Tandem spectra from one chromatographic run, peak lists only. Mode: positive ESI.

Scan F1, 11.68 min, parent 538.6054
m=536.5742 i=100
m=536.3194 i=27
m=535.5836 i=35
m=535.3463 i=45
m=531.2719 i=27
m=523.5381 i=27
m=520.5819 i=42
m=497.2829 i=30
m=387.2296 i=27
m=310.3021 i=27
m=284.2972 i=39
m=282.3116 i=55
m=282.2856 i=34
m=270.9814 i=27
m=259.0842 i=26
m=191.1843 i=26
m=177.1259 i=28
m=139.1135 i=31

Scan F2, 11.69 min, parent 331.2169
m=329.1877 i=70
m=308.7092 i=91
m=294.1931 i=55
m=288.2560 i=75
m=274.1591 i=57
m=271.1455 i=51
m=263.1593 i=60
m=244.0564 i=68
m=193.0881 i=68
m=176.0417 i=72
m=173.1645 i=72
m=167.1364 i=70
m=161.0887 i=85
m=161.0609 i=74
m=129.9887 i=70
m=123.0814 i=87
m=106.0863 i=100
m=91.0500 i=72

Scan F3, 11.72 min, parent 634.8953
m=633.3570 i=7
m=632.4247 i=7
m=631.5073 i=9
m=522.5986 i=12
m=459.3182 i=8
m=437.8006 i=7
m=362.9262 i=16
m=338.3979 i=7
m=295.0879 i=8
m=294.9384 i=11
m=226.9795 i=11
m=226.9512 i=100
m=188.9316 i=7
m=159.1217 i=7
m=158.9637 i=21
m=151.1499 i=7
m=137.0973 i=8
m=128.0106 i=7

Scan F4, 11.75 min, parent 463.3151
m=460.3756 i=54
m=401.3433 i=64
m=393.2086 i=77
m=377.2574 i=61
m=351.2159 i=58
m=331.2264 i=57
m=325.1079 i=67
m=295.2103 i=78
m=268.3073 i=60
m=255.0818 i=53
m=249.1878 i=70
m=235.1341 i=65
m=216.1068 i=58
m=189.0899 i=55
m=153.0568 i=53
m=124.1154 i=59
m=123.1141 i=100
m=98.0702 i=61

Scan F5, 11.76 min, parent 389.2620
m=387.2289 i=100
m=365.1528 i=67
m=351.2163 i=72
m=342.7487 i=67
m=332.2587 i=69
m=331.2509 i=70
m=315.1400 i=67
m=279.1662 i=62
m=231.8459 i=66
m=231.1404 i=62
m=217.1197 i=62
m=208.0632 i=70
m=203.1063 i=74
m=194.1088 i=85
m=194.0101 i=74
m=161.0928 i=75
m=149.1323 i=75
m=99.0777 i=62

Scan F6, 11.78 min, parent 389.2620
m=387.2346 i=100
m=329.1843 i=41
m=287.1475 i=85
m=277.1982 i=41
m=276.1355 i=48
m=236.1329 i=47
m=233.1148 i=50
m=231.1710 i=42
m=217.1318 i=42
m=215.1100 i=42
m=208.9832 i=44
m=195.1031 i=43
m=191.0736 i=68
m=160.1144 i=50
m=155.1047 i=44
m=131.9653 i=53
m=127.0370 i=40
m=123.0411 i=58

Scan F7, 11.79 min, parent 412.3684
m=410.4336 i=100
m=347.1481 i=74
m=345.1152 i=74
m=279.1201 i=68
m=245.1293 i=71
m=242.1562 i=66
m=209.1185 i=84
m=207.0972 i=85
m=203.0981 i=74
m=200.2012 i=68
m=192.1784 i=79
m=179.0683 i=71
m=158.1512 i=66
m=154.1000 i=77
m=151.1617 i=71
m=141.0919 i=79
m=113.0602 i=69
m=90.9832 i=87

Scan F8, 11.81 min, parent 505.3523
m=503.4052 i=100
m=503.3871 i=43
m=503.3365 i=87
m=503.2993 i=56
m=502.3434 i=46
m=447.8897 i=32
m=447.3128 i=38
m=441.2383 i=36
m=437.2505 i=32
m=403.3375 i=32
m=401.3693 i=32
m=326.4051 i=42
m=319.1947 i=53
m=317.2115 i=31
m=197.0796 i=32
m=193.0810 i=43
m=170.0926 i=33
m=137.0575 i=34

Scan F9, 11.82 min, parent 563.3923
m=561.3922 i=13
m=561.3403 i=15
m=560.5428 i=8
m=560.4437 i=8
m=511.5809 i=10
m=488.9619 i=8
m=449.2555 i=7
m=377.2174 i=7
m=321.2441 i=8
m=307.2311 i=8
m=284.2913 i=25
m=282.3106 i=11
m=237.1101 i=10
m=226.9515 i=100
m=206.8399 i=8
m=158.9634 i=33
m=121.0657 i=8
m=109.1009 i=7

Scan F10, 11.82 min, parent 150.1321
m=136.1073 i=23
m=135.1011 i=51
m=134.0959 i=73
m=133.0762 i=100
m=122.0906 i=33
m=121.0745 i=23
m=120.0823 i=26
m=119.0637 i=24
m=108.9090 i=27
m=108.0612 i=18
m=107.0724 i=38
m=106.9571 i=36
m=106.0656 i=26
m=104.0481 i=24
m=92.0515 i=26

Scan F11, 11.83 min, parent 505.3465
m=503.4044 i=95
m=503.3603 i=62
m=503.3045 i=88
m=503.2574 i=69
m=419.2403 i=51
m=415.3494 i=48
m=375.3164 i=75
m=371.2019 i=61
m=371.1581 i=58
m=334.8373 i=47
m=319.1856 i=49
m=298.3206 i=47
m=279.1513 i=100
m=193.0933 i=57
m=177.0939 i=58
m=165.0823 i=48
m=158.9635 i=57
m=68.0575 i=66

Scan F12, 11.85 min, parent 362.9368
m=361.2697 i=67
m=361.2333 i=31
m=361.1666 i=20
m=361.1198 i=14
m=347.1893 i=12
m=307.1552 i=10
m=303.1924 i=11
m=299.9013 i=10
m=275.1641 i=11
m=261.1937 i=13
m=249.1449 i=15
m=249.1134 i=23
m=226.9500 i=30
m=193.0889 i=16
m=177.1023 i=15
m=158.9642 i=100
m=107.0418 i=9
m=90.9769 i=10

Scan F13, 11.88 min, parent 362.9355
m=361.2639 i=80
m=361.2215 i=73
m=361.1716 i=24
m=339.1308 i=13
m=305.1664 i=19
m=305.1282 i=20
m=303.1878 i=13
m=275.1234 i=13
m=251.1246 i=20
m=249.1823 i=15
m=245.1210 i=13
m=219.0933 i=15
m=209.0848 i=15
m=190.0907 i=13
m=158.9635 i=100
m=137.0951 i=16
m=111.0801 i=14
m=55.0275 i=13

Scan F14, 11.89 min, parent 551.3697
m=549.4235 i=24
m=549.3383 i=21
m=549.3107 i=23
m=549.2637 i=16
m=506.5644 i=18
m=493.5538 i=25
m=492.5548 i=100
m=367.2574 i=15
m=326.1865 i=14
m=285.1152 i=15
m=283.3167 i=29
m=282.3147 i=32
m=254.2825 i=29
m=226.2537 i=16
m=199.0968 i=17
m=194.1238 i=15
m=139.0760 i=17
m=109.0963 i=15

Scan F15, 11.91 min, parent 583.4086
m=581.6522 i=100
m=580.6401 i=45
m=580.3401 i=29
m=545.5457 i=38
m=522.3949 i=29
m=519.0250 i=31
m=515.2141 i=29
m=493.5656 i=35
m=452.8483 i=31
m=447.2706 i=31
m=379.9108 i=45
m=311.9251 i=29
m=254.2912 i=37
m=243.9373 i=39
m=242.9268 i=47
m=240.2680 i=41
m=226.9509 i=96
m=140.1269 i=30

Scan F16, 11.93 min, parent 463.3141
m=461.3579 i=62
m=461.3052 i=88
m=461.2754 i=56
m=461.2202 i=55
m=460.8157 i=59
m=443.3498 i=69
m=404.2050 i=51
m=403.2763 i=100
m=347.2079 i=52
m=311.1364 i=59
m=303.1627 i=58
m=290.8121 i=52
m=275.1082 i=55
m=249.1125 i=57
m=235.1325 i=49
m=176.1573 i=54
m=158.9621 i=49
m=149.0599 i=49

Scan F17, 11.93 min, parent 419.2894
m=417.2913 i=76
m=417.2571 i=100
m=417.1857 i=46
m=403.0574 i=56
m=357.2467 i=48
m=345.2858 i=53
m=344.2769 i=50
m=331.2700 i=50
m=329.1890 i=46
m=307.2244 i=46
m=267.1090 i=54
m=263.1747 i=48
m=261.1702 i=45
m=251.1260 i=48
m=247.1749 i=45
m=167.0973 i=46
m=149.1328 i=47
m=56.0717 i=60

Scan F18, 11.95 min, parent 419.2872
m=417.3955 i=45
m=417.2951 i=100
m=417.2479 i=72
m=359.2541 i=66
m=353.1711 i=46
m=348.1953 i=41
m=345.1270 i=40
m=331.3028 i=48
m=320.1890 i=50
m=294.3324 i=45
m=267.1287 i=44
m=262.1233 i=41
m=224.0998 i=39
m=219.1723 i=39
m=207.1004 i=41
m=196.1028 i=40
m=158.9650 i=39
m=153.0590 i=37

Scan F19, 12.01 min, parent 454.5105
m=452.4753 i=88
m=452.2693 i=42
m=437.4862 i=61
m=436.4903 i=65
m=380.4250 i=40
m=299.1841 i=41
m=282.3209 i=69
m=264.1607 i=40
m=260.0267 i=39
m=258.2846 i=49
m=255.2874 i=69
m=254.2836 i=100
m=239.8426 i=38
m=230.2507 i=63
m=226.2516 i=98
m=179.0700 i=48
m=129.9908 i=38
m=103.9548 i=38

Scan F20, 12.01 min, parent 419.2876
m=417.2925 i=92
m=417.2452 i=100
m=363.2628 i=35
m=361.2348 i=50
m=347.2047 i=37
m=331.1436 i=37
m=318.1766 i=39
m=305.2285 i=44
m=305.1799 i=39
m=247.1377 i=43
m=221.1127 i=43
m=207.1349 i=64
m=207.0977 i=37
m=177.0924 i=37
m=158.9635 i=60
m=139.0711 i=33
m=126.0656 i=37
m=98.0349 i=37

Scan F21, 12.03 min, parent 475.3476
m=475.3424 i=100
m=473.3653 i=76
m=473.3297 i=38
m=473.2837 i=59
m=472.4857 i=39
m=456.3622 i=29
m=443.2054 i=29
m=415.2762 i=48
m=405.3306 i=28
m=387.3153 i=32
m=361.2247 i=37
m=359.2037 i=31
m=335.1541 i=33
m=305.2048 i=36
m=250.1945 i=27
m=235.1344 i=32
m=209.0834 i=33
m=111.1177 i=27

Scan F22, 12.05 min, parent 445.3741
m=443.3373 i=69
m=443.3296 i=64
m=443.2914 i=65
m=443.2292 i=56
m=429.2716 i=89
m=387.2330 i=100
m=375.2408 i=48
m=345.2159 i=49
m=333.2152 i=44
m=273.1700 i=43
m=261.1093 i=48
m=235.0917 i=63
m=208.8111 i=48
m=199.0909 i=50
m=175.0471 i=48
m=162.1967 i=54
m=143.0970 i=41
m=135.8231 i=51

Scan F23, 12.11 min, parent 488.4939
m=486.5007 i=62
m=447.4549 i=34
m=419.2691 i=48
m=376.3124 i=41
m=353.3552 i=54
m=306.3240 i=35
m=297.2997 i=44
m=296.2893 i=92
m=295.3194 i=32
m=294.3221 i=34
m=291.1715 i=33
m=282.3142 i=44
m=280.3008 i=97
m=258.2798 i=47
m=240.2682 i=100
m=158.9623 i=62
m=149.1320 i=41
m=107.0834 i=70

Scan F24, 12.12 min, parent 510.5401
m=508.5763 i=100
m=508.3959 i=9
m=508.3178 i=9
m=507.5302 i=10
m=507.3283 i=12
m=493.5094 i=9
m=492.5499 i=12
m=465.5201 i=15
m=464.5160 i=70
m=441.2832 i=10
m=317.1931 i=8
m=305.1477 i=8
m=296.2903 i=10
m=254.2840 i=36
m=240.2675 i=10
m=226.2561 i=12
m=155.0700 i=8
m=121.1031 i=8

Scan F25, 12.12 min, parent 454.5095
m=452.4761 i=66
m=451.2574 i=37
m=395.1736 i=52
m=386.1910 i=41
m=360.1049 i=52
m=287.1542 i=34
m=265.1054 i=45
m=258.2698 i=35
m=255.0592 i=34
m=254.2811 i=100
m=251.0983 i=39
m=231.0469 i=35
m=227.2507 i=36
m=226.2536 i=84
m=215.1683 i=35
m=205.1968 i=41
m=159.9734 i=37
m=91.0496 i=34

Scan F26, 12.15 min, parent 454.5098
m=452.4789 i=100
m=452.3000 i=25
m=436.4830 i=43
m=387.2444 i=18
m=325.1941 i=18
m=321.2188 i=18
m=317.0872 i=18
m=259.2951 i=21
m=258.2773 i=36
m=254.2796 i=31
m=231.0956 i=19
m=230.2432 i=38
m=226.2533 i=20
m=201.8466 i=19
m=183.0682 i=21
m=149.1328 i=34
m=119.0853 i=18
m=112.0468 i=20

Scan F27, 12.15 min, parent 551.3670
m=549.4070 i=28
m=549.3455 i=76
m=548.5665 i=30
m=548.3417 i=63
m=534.5596 i=35
m=493.5499 i=28
m=492.5502 i=100
m=465.5080 i=38
m=445.2395 i=28
m=435.2286 i=29
m=282.3101 i=56
m=279.1238 i=46
m=268.3022 i=44
m=257.2715 i=31
m=254.2844 i=50
m=198.2434 i=29
m=145.0630 i=29
m=129.8635 i=28

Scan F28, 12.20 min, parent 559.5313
m=557.8159 i=29
m=557.4890 i=100
m=557.4113 i=54
m=556.3600 i=32
m=525.8569 i=33
m=501.3704 i=30
m=499.4352 i=46
m=461.3622 i=30
m=457.3622 i=36
m=431.8974 i=29
m=346.1699 i=39
m=319.2275 i=34
m=317.2066 i=28
m=316.2297 i=28
m=226.9520 i=59
m=219.1013 i=29
m=218.9186 i=29
m=90.9794 i=30

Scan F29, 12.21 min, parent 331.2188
m=329.1982 i=70
m=285.1169 i=88
m=275.1569 i=64
m=273.1566 i=84
m=272.1444 i=70
m=263.1287 i=74
m=255.2655 i=70
m=232.2037 i=88
m=228.1364 i=64
m=219.0950 i=74
m=184.1087 i=66
m=163.9881 i=76
m=132.9959 i=70
m=123.1193 i=80
m=123.0795 i=68
m=119.0871 i=82
m=97.0359 i=100
m=95.0852 i=76

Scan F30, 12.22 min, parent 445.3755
m=443.3298 i=66
m=443.2541 i=100
m=401.2581 i=47
m=389.2590 i=55
m=387.2080 i=51
m=368.1865 i=47
m=359.2401 i=57
m=347.2959 i=45
m=347.1216 i=46
m=309.1726 i=45
m=293.1476 i=65
m=272.1214 i=48
m=193.0847 i=45
m=178.9894 i=71
m=173.0169 i=46
m=122.0329 i=47
m=108.0773 i=44
m=107.0885 i=67

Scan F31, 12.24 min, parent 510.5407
m=508.5775 i=100
m=508.3194 i=15
m=507.3852 i=8
m=507.3354 i=19
m=492.5039 i=20
m=465.5198 i=20
m=464.5140 i=74
m=443.2282 i=8
m=337.1995 i=12
m=279.1991 i=8
m=263.1674 i=8
m=255.2827 i=11
m=254.2812 i=38
m=252.2676 i=12
m=235.2370 i=8
m=226.2452 i=12
m=165.1470 i=9
m=165.0882 i=14

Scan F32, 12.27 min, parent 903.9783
m=702.8929 i=7
m=634.8635 i=7
m=566.8815 i=15
m=524.6003 i=8
m=523.5944 i=16
m=522.5979 i=33
m=498.8932 i=23
m=494.5617 i=7
m=454.4896 i=29
m=453.4848 i=17
m=452.4802 i=100
m=431.9191 i=7
m=430.9109 i=29
m=362.9283 i=23
m=311.1466 i=7
m=247.8290 i=6
m=242.9218 i=7
m=226.9487 i=9

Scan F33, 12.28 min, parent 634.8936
m=633.3651 i=13
m=632.4379 i=11
m=632.3390 i=10
m=631.5406 i=12
m=565.3706 i=11
m=431.9143 i=10
m=430.9153 i=32
m=375.3426 i=8
m=363.9324 i=18
m=362.9280 i=52
m=302.1843 i=10
m=294.9408 i=16
m=263.1663 i=9
m=262.1792 i=10
m=226.9522 i=100
m=185.1134 i=11
m=158.9655 i=11
m=131.1648 i=9

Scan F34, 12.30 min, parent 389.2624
m=387.2332 i=100
m=387.1599 i=36
m=354.3105 i=38
m=345.2393 i=41
m=332.2467 i=36
m=320.8673 i=40
m=303.2161 i=41
m=288.8076 i=36
m=279.0753 i=37
m=273.1508 i=39
m=233.1162 i=36
m=225.1060 i=46
m=193.0883 i=36
m=184.9753 i=36
m=178.9888 i=36
m=160.1154 i=39
m=157.0701 i=46
m=131.9592 i=41

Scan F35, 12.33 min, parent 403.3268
m=401.3217 i=96
m=385.2520 i=73
m=360.1950 i=59
m=358.3670 i=61
m=343.2196 i=65
m=293.1353 i=90
m=283.2694 i=63
m=274.1884 i=59
m=265.0964 i=59
m=263.1363 i=66
m=255.1590 i=100
m=227.0924 i=62
m=195.1036 i=61
m=193.0822 i=73
m=165.0533 i=79
m=132.0983 i=65
m=125.0175 i=58
m=113.0626 i=68

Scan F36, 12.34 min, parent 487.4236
m=485.3840 i=100
m=467.3292 i=25
m=439.3258 i=24
m=405.3228 i=26
m=403.2258 i=24
m=402.2991 i=30
m=389.3379 i=25
m=347.3086 i=26
m=331.2379 i=30
m=272.1226 i=24
m=237.1378 i=25
m=226.9583 i=24
m=207.0920 i=27
m=189.0929 i=30
m=189.0382 i=27
m=134.9963 i=30
m=112.0533 i=24
m=103.8675 i=27

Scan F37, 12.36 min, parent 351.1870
m=349.1923 i=100
m=349.1790 i=58
m=309.2195 i=37
m=293.1762 i=34
m=292.1922 i=35
m=268.1905 i=30
m=267.1485 i=29
m=251.1180 i=33
m=217.0914 i=37
m=216.9213 i=29
m=185.1128 i=33
m=182.0923 i=42
m=181.1267 i=42
m=177.0834 i=37
m=173.0595 i=42
m=165.0585 i=29
m=164.1086 i=29
m=123.0381 i=30

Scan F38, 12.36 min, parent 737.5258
m=735.4827 i=60
m=734.5134 i=38
m=629.4976 i=49
m=614.4233 i=41
m=611.5554 i=39
m=522.5927 i=38
m=521.2314 i=38
m=430.9103 i=93
m=422.2943 i=39
m=412.3210 i=37
m=391.2070 i=37
m=384.7073 i=39
m=376.2518 i=36
m=329.2367 i=64
m=315.0990 i=41
m=259.9305 i=47
m=227.9601 i=36
m=226.9529 i=100

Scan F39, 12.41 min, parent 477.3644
m=475.8169 i=57
m=475.4021 i=69
m=475.3770 i=95
m=475.2985 i=100
m=459.3413 i=55
m=419.2077 i=59
m=418.3029 i=55
m=415.3409 i=77
m=403.2012 i=55
m=387.3212 i=54
m=307.1645 i=59
m=279.1471 i=56
m=238.1100 i=62
m=187.1027 i=54
m=179.1044 i=57
m=162.0597 i=61
m=133.0835 i=52
m=131.0069 i=55

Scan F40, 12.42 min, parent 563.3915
m=561.3403 i=18
m=560.4954 i=8
m=520.5793 i=8
m=510.5562 i=11
m=492.5303 i=8
m=336.1928 i=7
m=333.2615 i=8
m=303.1555 i=10
m=296.1948 i=8
m=284.2925 i=19
m=256.2911 i=8
m=227.9595 i=7
m=226.9518 i=100
m=221.1159 i=8
m=188.0867 i=8
m=158.9638 i=15
m=123.0404 i=7
m=100.1128 i=8

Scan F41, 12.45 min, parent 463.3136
m=461.3460 i=100
m=461.2652 i=98
m=445.2809 i=48
m=443.3568 i=45
m=389.2589 i=35
m=389.1850 i=35
m=382.9514 i=39
m=377.3092 i=48
m=369.1271 i=36
m=357.2779 i=39
m=357.2402 i=39
m=349.1967 i=35
m=281.1288 i=35
m=249.1027 i=38
m=242.9776 i=43
m=179.0695 i=35
m=158.9630 i=39
m=111.0482 i=34

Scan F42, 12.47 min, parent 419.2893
m=417.2980 i=94
m=417.2599 i=71
m=401.2961 i=60
m=401.2562 i=60
m=363.1475 i=55
m=362.2075 i=99
m=331.1909 i=55
m=309.1797 i=66
m=286.3382 i=63
m=247.1242 i=54
m=219.1009 i=59
m=194.9583 i=60
m=193.0880 i=52
m=172.1305 i=67
m=171.1293 i=52
m=171.0653 i=100
m=113.1003 i=87
m=70.9459 i=52

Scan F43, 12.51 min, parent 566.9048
m=565.3694 i=7
m=565.3259 i=7
m=564.5972 i=7
m=564.3837 i=8
m=563.3884 i=11
m=510.5675 i=6
m=499.3638 i=5
m=489.0150 i=5
m=465.2705 i=5
m=430.9146 i=15
m=362.9268 i=23
m=294.9375 i=17
m=282.3196 i=8
m=240.2805 i=5
m=227.9561 i=8
m=226.9519 i=100
m=158.9661 i=18
m=123.1154 i=5

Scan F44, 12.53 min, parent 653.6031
m=651.5678 i=34
m=651.4216 i=72
m=651.2350 i=33
m=650.3881 i=31
m=609.3769 i=31
m=538.5924 i=32
m=495.1785 i=34
m=447.0816 i=31
m=400.3375 i=30
m=399.3624 i=33
m=333.8911 i=33
m=311.9344 i=32
m=300.1488 i=31
m=286.3058 i=30
m=243.9389 i=52
m=226.9498 i=100
m=222.1213 i=31
m=174.9340 i=30

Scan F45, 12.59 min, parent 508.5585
m=506.8018 i=31
m=506.3262 i=100
m=505.4407 i=31
m=505.3324 i=71
m=474.1441 i=29
m=444.2252 i=33
m=443.3531 i=50
m=419.1596 i=31
m=371.1607 i=50
m=256.2623 i=48
m=254.2818 i=43
m=242.2812 i=35
m=233.1134 i=30
m=231.0843 i=33
m=226.9567 i=38
m=193.0853 i=46
m=191.0717 i=37
m=121.0638 i=33

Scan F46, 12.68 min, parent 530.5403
m=527.4402 i=93
m=488.4917 i=68
m=487.4189 i=64
m=472.3468 i=70
m=469.3970 i=70
m=469.3668 i=100
m=350.3905 i=77
m=349.2589 i=67
m=325.1374 i=64
m=309.1777 i=70
m=250.1980 i=64
m=226.9525 i=83
m=207.1265 i=64
m=197.0882 i=67
m=179.0675 i=65
m=121.0571 i=72
m=117.0915 i=71
m=99.0445 i=70

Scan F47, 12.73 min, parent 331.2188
m=329.1866 i=70
m=315.1938 i=89
m=315.1550 i=80
m=294.8001 i=61
m=273.1705 i=100
m=273.0948 i=61
m=266.3191 i=63
m=263.1326 i=74
m=262.0715 i=87
m=257.1203 i=80
m=218.1068 i=98
m=205.1201 i=80
m=191.0656 i=63
m=173.0985 i=78
m=164.1032 i=78
m=159.0938 i=89
m=116.0640 i=85
m=105.0676 i=74

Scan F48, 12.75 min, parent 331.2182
m=329.2225 i=76
m=329.1900 i=78
m=326.3614 i=100
m=316.2935 i=84
m=315.1937 i=86
m=311.1151 i=90
m=303.1902 i=75
m=284.1974 i=80
m=275.1311 i=78
m=241.0859 i=76
m=212.2444 i=94
m=188.0430 i=94
m=175.0705 i=73
m=171.1114 i=86
m=170.0923 i=88
m=149.0913 i=84
m=113.0624 i=84
m=109.1083 i=75

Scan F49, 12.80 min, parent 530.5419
m=528.5497 i=100
m=528.3489 i=67
m=527.4491 i=74
m=527.4094 i=57
m=456.4761 i=62
m=419.2802 i=60
m=362.2694 i=80
m=301.1504 i=61
m=291.1581 i=67
m=289.1917 i=69
m=280.2637 i=57
m=278.1368 i=57
m=232.1435 i=61
m=226.9477 i=82
m=204.1405 i=58
m=193.0803 i=81
m=191.0658 i=56
m=105.0695 i=57

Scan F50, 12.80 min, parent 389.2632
m=387.2253 i=88
m=387.1667 i=91
m=373.2456 i=58
m=333.2396 i=63
m=316.1802 i=57
m=298.7773 i=63
m=279.1502 i=77
m=277.1287 i=55
m=254.1416 i=70
m=253.0392 i=54
m=251.0700 i=62
m=223.1173 i=59
m=199.2506 i=55
m=175.1206 i=77
m=167.1074 i=68
m=164.9225 i=58
m=137.1016 i=54
m=123.0400 i=100

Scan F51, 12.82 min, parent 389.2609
m=387.2361 i=100
m=387.2003 i=78
m=356.9697 i=46
m=345.2486 i=57
m=331.1862 i=60
m=324.1324 i=66
m=319.1480 i=55
m=313.1934 i=83
m=270.1131 i=54
m=262.8646 i=51
m=262.1422 i=46
m=255.1167 i=46
m=253.0988 i=48
m=215.1296 i=55
m=178.9859 i=51
m=164.1082 i=55
m=161.1311 i=57
m=111.0860 i=51

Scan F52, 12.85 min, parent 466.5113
m=464.4901 i=64
m=463.2995 i=97
m=450.5033 i=59
m=396.2206 i=51
m=350.2025 i=58
m=336.2358 i=50
m=323.1506 i=49
m=312.1193 i=51
m=293.9729 i=50
m=282.3176 i=60
m=256.2618 i=100
m=254.1601 i=79
m=242.2476 i=79
m=241.2766 i=49
m=226.9443 i=51
m=174.9964 i=49
m=164.0824 i=64
m=159.9782 i=58

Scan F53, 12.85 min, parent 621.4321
m=619.3994 i=91
m=520.5810 i=21
m=509.5454 i=49
m=508.5415 i=100
m=377.2893 i=19
m=350.1503 i=19
m=347.2514 i=19
m=338.3339 i=20
m=337.1598 i=24
m=264.1175 i=19
m=237.1306 i=19
m=226.9488 i=62
m=224.1824 i=19
m=221.1117 i=22
m=216.9186 i=35
m=158.9640 i=47
m=147.0059 i=21
m=123.0433 i=19

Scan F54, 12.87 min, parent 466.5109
m=464.4497 i=31
m=464.3076 i=39
m=464.2530 i=28
m=463.3048 i=100
m=462.1027 i=30
m=450.8597 i=25
m=401.3053 i=26
m=365.0779 i=24
m=339.1666 i=24
m=311.1295 i=26
m=306.1608 i=24
m=296.3297 i=28
m=242.2454 i=61
m=240.2636 i=24
m=169.1231 i=28
m=158.9635 i=37
m=138.0636 i=23
m=135.1164 i=32

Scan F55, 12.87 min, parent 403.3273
m=401.2939 i=100
m=383.2365 i=28
m=381.4035 i=26
m=361.2368 i=27
m=355.2071 i=27
m=343.1995 i=27
m=335.2340 i=25
m=331.2122 i=52
m=292.1510 i=27
m=287.1378 i=28
m=283.2583 i=27
m=277.1854 i=31
m=277.1343 i=27
m=237.1130 i=27
m=235.1068 i=27
m=231.7467 i=32
m=182.8422 i=35
m=122.0311 i=28

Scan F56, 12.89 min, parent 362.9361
m=361.2693 i=92
m=361.2256 i=58
m=361.1703 i=29
m=361.0388 i=10
m=317.1401 i=11
m=295.1350 i=10
m=275.2005 i=10
m=266.1988 i=10
m=253.1083 i=12
m=249.1920 i=16
m=226.9512 i=43
m=191.0682 i=11
m=169.0479 i=10
m=160.9669 i=12
m=158.9629 i=100
m=153.0543 i=10
m=109.1000 i=10
m=90.9757 i=18

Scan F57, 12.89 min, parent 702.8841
m=700.6146 i=18
m=700.5472 i=9
m=700.4523 i=10
m=699.6231 i=13
m=635.8892 i=8
m=538.6172 i=8
m=459.3596 i=9
m=434.8891 i=7
m=431.3104 i=7
m=430.9114 i=18
m=362.9242 i=36
m=310.1540 i=8
m=294.9416 i=17
m=293.1347 i=7
m=242.9320 i=8
m=226.9513 i=100
m=197.1323 i=7
m=172.9911 i=8

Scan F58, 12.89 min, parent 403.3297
m=401.3123 i=100
m=401.2650 i=49
m=401.2214 i=83
m=401.1879 i=80
m=401.1374 i=50
m=388.2631 i=56
m=387.2348 i=51
m=348.1726 i=50
m=346.1859 i=49
m=335.1681 i=54
m=331.2037 i=99
m=277.1089 i=51
m=244.1582 i=48
m=233.1581 i=52
m=190.1834 i=57
m=160.0944 i=49
m=132.0774 i=51
m=91.0497 i=52

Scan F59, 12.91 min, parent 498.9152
m=497.3258 i=11
m=496.8254 i=17
m=496.5406 i=12
m=496.3244 i=23
m=496.2621 i=11
m=495.5705 i=12
m=441.3362 i=15
m=441.3070 i=9
m=363.1052 i=9
m=255.1175 i=9
m=254.2813 i=18
m=240.2699 i=14
m=235.0935 i=10
m=228.9574 i=18
m=226.9490 i=85
m=221.1647 i=10
m=158.9617 i=100
m=90.9769 i=16

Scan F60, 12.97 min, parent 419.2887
m=417.3316 i=78
m=417.2560 i=100
m=378.2713 i=55
m=375.1711 i=64
m=371.2972 i=51
m=361.2370 i=51
m=357.2089 i=59
m=351.1372 i=50
m=345.2305 i=49
m=334.2344 i=48
m=305.1672 i=52
m=293.1352 i=67
m=289.2037 i=46
m=277.1684 i=55
m=239.2368 i=46
m=191.0749 i=60
m=148.9417 i=46
m=123.0408 i=46

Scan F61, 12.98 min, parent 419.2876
m=417.3288 i=69
m=417.2924 i=76
m=417.2628 i=100
m=361.1647 i=47
m=357.2116 i=40
m=355.2657 i=50
m=320.2133 i=44
m=305.1594 i=40
m=293.1335 i=78
m=289.1758 i=40
m=289.1216 i=37
m=280.1230 i=38
m=221.1189 i=38
m=195.0649 i=36
m=179.1049 i=40
m=163.0803 i=36
m=151.0350 i=45
m=123.0425 i=41

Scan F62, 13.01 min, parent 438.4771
m=436.1902 i=45
m=371.1608 i=52
m=339.1377 i=41
m=320.1928 i=36
m=302.1383 i=41
m=298.3138 i=44
m=291.1555 i=37
m=267.1517 i=40
m=267.1127 i=40
m=257.1878 i=37
m=239.0142 i=36
m=233.1854 i=38
m=228.2276 i=60
m=215.0347 i=37
m=200.2004 i=45
m=194.1041 i=38
m=186.1870 i=100
m=122.0357 i=35

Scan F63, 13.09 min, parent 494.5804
m=492.5378 i=21
m=492.3886 i=15
m=492.3296 i=16
m=491.7724 i=16
m=491.3313 i=21
m=491.3122 i=17
m=414.2617 i=17
m=364.1764 i=15
m=335.2751 i=24
m=255.1163 i=14
m=242.2924 i=15
m=242.2552 i=15
m=235.0819 i=16
m=226.9500 i=100
m=216.9206 i=26
m=158.9629 i=56
m=157.0890 i=14
m=91.1141 i=14

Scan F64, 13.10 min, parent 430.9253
m=429.2718 i=26
m=415.2828 i=14
m=413.3536 i=14
m=399.8054 i=17
m=386.1818 i=14
m=371.2613 i=16
m=363.1731 i=14
m=333.2162 i=19
m=293.1295 i=18
m=272.8496 i=15
m=263.1275 i=14
m=261.1458 i=14
m=231.1029 i=14
m=226.9518 i=24
m=199.0860 i=14
m=184.1344 i=14
m=162.9932 i=17
m=158.9641 i=100

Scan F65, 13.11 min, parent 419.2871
m=417.3002 i=100
m=417.2613 i=72
m=417.2327 i=68
m=371.2510 i=50
m=333.2888 i=54
m=333.1689 i=52
m=309.1471 i=55
m=293.1385 i=71
m=283.1465 i=49
m=279.1552 i=50
m=273.1653 i=50
m=263.1598 i=49
m=261.0911 i=53
m=249.1496 i=50
m=237.1540 i=49
m=235.1384 i=51
m=158.0995 i=51
m=123.0452 i=49

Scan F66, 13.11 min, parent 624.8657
m=623.2881 i=24
m=622.4192 i=51
m=621.4276 i=45
m=520.5765 i=42
m=481.3928 i=22
m=411.2440 i=27
m=366.0653 i=25
m=362.9304 i=26
m=294.9356 i=23
m=291.2753 i=22
m=279.2849 i=23
m=226.9532 i=100
m=216.9205 i=100
m=202.0824 i=27
m=196.1538 i=25
m=158.9663 i=51
m=133.1049 i=26
m=114.0951 i=23

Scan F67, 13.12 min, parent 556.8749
m=555.3519 i=21
m=554.8801 i=29
m=549.7400 i=21
m=532.0259 i=24
m=525.3431 i=25
m=510.5622 i=34
m=509.5577 i=23
m=490.4394 i=24
m=419.3152 i=34
m=362.9272 i=31
m=352.8956 i=25
m=315.1955 i=22
m=300.2844 i=23
m=263.1211 i=24
m=226.9525 i=100
m=220.1468 i=21
m=216.9189 i=95
m=121.0618 i=30

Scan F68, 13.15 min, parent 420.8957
m=419.2770 i=100
m=419.2214 i=19
m=419.2068 i=17
m=418.3860 i=18
m=418.2489 i=24
m=388.0911 i=14
m=361.2283 i=13
m=351.0422 i=14
m=303.2668 i=13
m=226.9524 i=42
m=216.9232 i=30
m=194.9673 i=15
m=166.0878 i=13
m=158.9607 i=67
m=152.0466 i=14
m=151.1570 i=16
m=140.0656 i=14
m=123.0379 i=13

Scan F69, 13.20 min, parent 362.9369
m=361.2245 i=22
m=360.2574 i=21
m=328.2059 i=24
m=319.2499 i=22
m=305.1597 i=27
m=293.0708 i=20
m=250.2484 i=19
m=231.8380 i=22
m=226.9451 i=47
m=219.0460 i=25
m=195.1316 i=22
m=181.9501 i=21
m=179.9822 i=21
m=159.9589 i=26
m=158.9642 i=100
m=130.8546 i=28
m=90.9911 i=22
m=90.9768 i=51

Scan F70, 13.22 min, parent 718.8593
m=604.4156 i=29
m=467.2610 i=30
m=450.8566 i=44
m=448.8894 i=30
m=413.9396 i=34
m=388.2488 i=29
m=379.8939 i=29
m=377.8523 i=30
m=368.1924 i=30
m=362.9380 i=38
m=262.0658 i=29
m=242.9268 i=100
m=226.9515 i=29
m=185.1157 i=34
m=174.9372 i=67
m=163.0981 i=31
m=158.9682 i=28
m=157.1247 i=38

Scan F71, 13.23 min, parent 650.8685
m=604.3961 i=27
m=581.4110 i=29
m=467.2997 i=33
m=459.4252 i=27
m=389.2455 i=26
m=372.8434 i=26
m=345.1425 i=29
m=337.1544 i=28
m=323.1882 i=29
m=307.1444 i=27
m=243.9302 i=26
m=242.9258 i=100
m=227.2787 i=30
m=226.9494 i=91
m=161.0887 i=29
m=156.1109 i=33
m=147.0744 i=30
m=106.9477 i=27

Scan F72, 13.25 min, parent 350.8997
m=349.1951 i=100
m=349.1534 i=41
m=323.1166 i=30
m=322.2371 i=30
m=320.8951 i=28
m=305.2046 i=31
m=296.3236 i=27
m=293.2106 i=32
m=251.9484 i=31
m=250.9403 i=27
m=237.0737 i=27
m=214.9158 i=65
m=204.9354 i=30
m=188.8961 i=38
m=150.0899 i=31
m=132.9898 i=29
m=109.1045 i=46
m=84.9566 i=28

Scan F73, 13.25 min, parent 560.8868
m=558.5703 i=36
m=446.8338 i=36
m=432.6935 i=40
m=404.8986 i=40
m=400.8757 i=39
m=395.1381 i=39
m=349.1474 i=41
m=332.8304 i=35
m=288.9223 i=100
m=271.7816 i=35
m=268.2005 i=36
m=266.9308 i=40
m=262.8719 i=43
m=261.1258 i=42
m=174.9974 i=46
m=174.9790 i=39
m=164.0909 i=41
m=158.9637 i=46

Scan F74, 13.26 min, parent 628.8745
m=627.3606 i=50
m=492.8566 i=35
m=474.8493 i=47
m=392.9848 i=37
m=365.2880 i=35
m=352.8875 i=35
m=346.8900 i=35
m=331.1259 i=33
m=307.1130 i=35
m=305.1942 i=41
m=300.9151 i=36
m=289.1458 i=34
m=288.9149 i=100
m=231.1265 i=38
m=220.9362 i=31
m=217.1473 i=33
m=170.0799 i=34
m=149.1307 i=34

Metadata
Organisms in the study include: Acropora, Porites
Acquired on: maXis
Preparation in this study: Tissue discs extracted in 70% methanol/30% water; Bruker maXis qTOF, water-acetonitrile gradient with 0.1% formic acid, 0.5 ml/min, positive mode data-dependent MS/MS.
This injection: setting: Vostok island; method: maXis qTOF positive mode; extract: 70% methanol; transect sample: D; material: coral or algae tissue disc
Project: Southern Line Islands Coral Interactions metabolome
